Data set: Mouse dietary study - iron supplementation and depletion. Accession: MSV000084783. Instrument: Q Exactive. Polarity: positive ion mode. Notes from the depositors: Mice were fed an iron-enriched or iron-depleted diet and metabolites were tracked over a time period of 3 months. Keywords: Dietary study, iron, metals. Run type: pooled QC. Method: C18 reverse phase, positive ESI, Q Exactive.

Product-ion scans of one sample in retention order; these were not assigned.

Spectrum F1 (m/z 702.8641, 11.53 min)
INTENSE (30-100%): 90.9772; 158.9642; 226.9516 | MODERATE (10-30%): 362.9264 | FAINT (0-10%): 294.9387; 430.9142

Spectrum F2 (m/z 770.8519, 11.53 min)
INTENSE (30-100%): 90.9772; 158.9642; 226.9516 | MODERATE (10-30%): 362.9265; 430.9142 | FAINT (0-10%): 294.9388

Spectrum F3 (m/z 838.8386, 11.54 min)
INTENSE (30-100%): 158.9642; 226.9516 | MODERATE (10-30%): 90.9772; 362.9264; 430.9142 | FAINT (0-10%): 294.9381

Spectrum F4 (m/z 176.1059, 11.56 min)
INTENSE (30-100%): 134.0714; 135.0792; 176.1057 | MODERATE (10-30%): 94.0531 | FAINT (0-10%): 82.0532; 108.0686

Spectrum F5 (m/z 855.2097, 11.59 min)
INTENSE (30-100%): 855.2083 | MODERATE (10-30%): 91.0579; 226.9515; 301.0602 | FAINT (0-10%): 88.0251; 174.9529; 243.9425; 284.2565; 287.0085; 288.0058; 310.9267; 324.9389; 355.0705; 356.0688; 357.0686; 358.0668; 359.0652; 361.0258

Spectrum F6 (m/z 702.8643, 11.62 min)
INTENSE (30-100%): 90.9772; 158.9642; 226.9516 | MODERATE (10-30%): 362.9264 | FAINT (0-10%): 294.9389; 430.9139

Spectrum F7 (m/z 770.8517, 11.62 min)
INTENSE (30-100%): 90.9772; 158.9642; 226.9516 | MODERATE (10-30%): 362.9263 | FAINT (0-10%): 294.9393; 430.9138

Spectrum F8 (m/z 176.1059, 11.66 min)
INTENSE (30-100%): 134.0715; 135.0792; 176.1058 | MODERATE (10-30%): 94.0531 | FAINT (0-10%): 82.0532; 108.0686; 153.0897

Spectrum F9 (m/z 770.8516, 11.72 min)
INTENSE (30-100%): 90.9772; 158.9642; 226.9516 | MODERATE (10-30%): 362.9262; 430.9139 | FAINT (0-10%): 294.9388

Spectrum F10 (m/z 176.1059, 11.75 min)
INTENSE (30-100%): 134.0714; 135.0792; 176.1057 | MODERATE (10-30%): 94.0531 | FAINT (0-10%): 82.0532; 93.0453; 153.0897

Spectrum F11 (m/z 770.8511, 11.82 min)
INTENSE (30-100%): 90.9772; 158.9642; 226.9516 | MODERATE (10-30%): 362.9261 | FAINT (0-10%): 294.9386; 430.9140

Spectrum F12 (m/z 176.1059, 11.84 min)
INTENSE (30-100%): 134.0714; 135.0792; 176.1058 | MODERATE (10-30%): 94.0531 | FAINT (0-10%): 82.0532; 153.0897

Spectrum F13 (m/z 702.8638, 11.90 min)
INTENSE (30-100%): 90.9772; 158.9642; 226.9516 | MODERATE (10-30%): 362.9264 | FAINT (0-10%): 294.9390; 430.9140

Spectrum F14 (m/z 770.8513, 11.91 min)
INTENSE (30-100%): 90.9772; 158.9642; 226.9516 | MODERATE (10-30%): 362.9267; 430.9142 | FAINT (0-10%): 294.9392

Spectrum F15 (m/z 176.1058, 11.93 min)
INTENSE (30-100%): 134.0714; 135.0792; 176.1057 | MODERATE (10-30%): 94.0531 | FAINT (0-10%): 82.0532; 108.0686; 153.0896

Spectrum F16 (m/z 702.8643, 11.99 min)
INTENSE (30-100%): 90.9772; 158.9642; 226.9516 | MODERATE (10-30%): 362.9265 | FAINT (0-10%): 294.9391; 430.9142

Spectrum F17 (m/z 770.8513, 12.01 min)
INTENSE (30-100%): 90.9772; 158.9642; 226.9516 | MODERATE (10-30%): 362.9265 | FAINT (0-10%): 294.9391; 430.9138

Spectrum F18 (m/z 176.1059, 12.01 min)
INTENSE (30-100%): 134.0714; 135.0792; 176.1057 | MODERATE (10-30%): 94.0531 | FAINT (0-10%): 82.0532; 153.0897

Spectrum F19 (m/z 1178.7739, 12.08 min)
INTENSE (30-100%): 158.9642; 226.9516 | MODERATE (10-30%): 90.9773; 362.9268; 430.9145 | FAINT (0-10%): 294.9401; 498.9016; 566.8873

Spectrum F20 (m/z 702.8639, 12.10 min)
INTENSE (30-100%): 90.9772; 158.9642; 226.9516 | MODERATE (10-30%): 362.9263 | FAINT (0-10%): 294.9387; 430.9144

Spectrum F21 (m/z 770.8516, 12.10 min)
INTENSE (30-100%): 90.9772; 158.9641; 226.9515 | MODERATE (10-30%): 362.9262; 430.9136 | FAINT (0-10%): 294.9389

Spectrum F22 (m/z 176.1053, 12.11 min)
INTENSE (30-100%): 134.0714; 135.0792; 176.1057 | MODERATE (10-30%): 94.0531 | FAINT (0-10%): 82.0532; 153.0897

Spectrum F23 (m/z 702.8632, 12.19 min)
INTENSE (30-100%): 90.9772; 158.9642; 226.9516 | MODERATE (10-30%): 362.9263 | FAINT (0-10%): 294.9384; 430.9140

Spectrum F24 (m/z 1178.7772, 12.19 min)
INTENSE (30-100%): 158.9642; 226.9515 | MODERATE (10-30%): 90.9772; 362.9261; 430.9138 | FAINT (0-10%): 294.9401; 498.9018; 566.8867

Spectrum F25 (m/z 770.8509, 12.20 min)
INTENSE (30-100%): 90.9772; 158.9642; 226.9515 | MODERATE (10-30%): 362.9264; 430.9136 | FAINT (0-10%): 294.9388

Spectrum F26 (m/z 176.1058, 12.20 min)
INTENSE (30-100%): 134.0714; 135.0792; 176.1057 | MODERATE (10-30%): 94.0531 | FAINT (0-10%): 82.0532; 108.0686; 153.0898

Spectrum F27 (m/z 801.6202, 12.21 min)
INTENSE (30-100%): 801.6218 | MODERATE (10-30%): 321.2420; 503.3737 | FAINT (0-10%): 79.0185; 89.0652; 89.0699; 91.9238; 329.7528; 348.3031; 452.4977; 571.7922; 657.5078; 659.0684; 731.6889

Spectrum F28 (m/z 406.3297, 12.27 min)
INTENSE (30-100%): 360.3238; 406.3294 | MODERATE (10-30%): 329.0162 | FAINT (0-10%): 135.0027; 328.0148; 360.3692; 365.1364

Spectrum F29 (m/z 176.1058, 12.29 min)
INTENSE (30-100%): 134.0715; 135.0793; 176.1058 | MODERATE (10-30%): 94.0531 | FAINT (0-10%): 82.0532; 153.0898

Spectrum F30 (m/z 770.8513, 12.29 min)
INTENSE (30-100%): 90.9772; 158.9642; 226.9516 | MODERATE (10-30%): 362.9263; 430.9138 | FAINT (0-10%): 294.9389

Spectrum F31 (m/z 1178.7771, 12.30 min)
INTENSE (30-100%): 158.9643; 226.9517 | MODERATE (10-30%): 90.9772; 362.9259; 430.9139 | FAINT (0-10%): 294.9383; 498.9017; 566.8892

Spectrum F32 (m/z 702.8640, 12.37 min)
INTENSE (30-100%): 90.9772; 158.9642; 226.9516 | MODERATE (10-30%): 362.9263 | FAINT (0-10%): 294.9388; 430.9142

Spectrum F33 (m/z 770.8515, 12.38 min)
INTENSE (30-100%): 90.9772; 158.9642; 226.9516 | MODERATE (10-30%): 362.9264 | FAINT (0-10%): 294.9388; 430.9141

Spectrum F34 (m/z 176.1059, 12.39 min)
INTENSE (30-100%): 134.0714; 135.0792; 176.1057 | MODERATE (10-30%): 94.0531 | FAINT (0-10%): 82.0532; 108.0686; 153.0898

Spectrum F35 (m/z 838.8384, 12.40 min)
INTENSE (30-100%): 158.9642; 226.9516 | MODERATE (10-30%): 90.9772; 362.9263; 430.9140 | FAINT (0-10%): 294.9389

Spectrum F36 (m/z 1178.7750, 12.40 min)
INTENSE (30-100%): 158.9642; 226.9516 | MODERATE (10-30%): 90.9772; 362.9269; 430.9132 | FAINT (0-10%): 294.9398; 498.9044; 566.8925

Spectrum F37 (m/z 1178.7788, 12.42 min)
INTENSE (30-100%): 158.9641; 226.9516 | MODERATE (10-30%): 90.9772; 362.9261; 430.9134 | FAINT (0-10%): 294.9389; 498.8983; 566.8875

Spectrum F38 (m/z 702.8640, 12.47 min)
INTENSE (30-100%): 90.9772; 158.9642; 226.9516 | MODERATE (10-30%): 362.9264 | FAINT (0-10%): 294.9388; 430.9140

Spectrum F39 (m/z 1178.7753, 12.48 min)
INTENSE (30-100%): 158.9641; 226.9516 | MODERATE (10-30%): 90.9771; 362.9267; 430.9141 | FAINT (0-10%): 294.9388; 498.9001; 566.8866

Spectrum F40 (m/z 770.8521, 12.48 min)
INTENSE (30-100%): 90.9772; 158.9642; 226.9516 | MODERATE (10-30%): 362.9265; 430.9139 | FAINT (0-10%): 294.9388
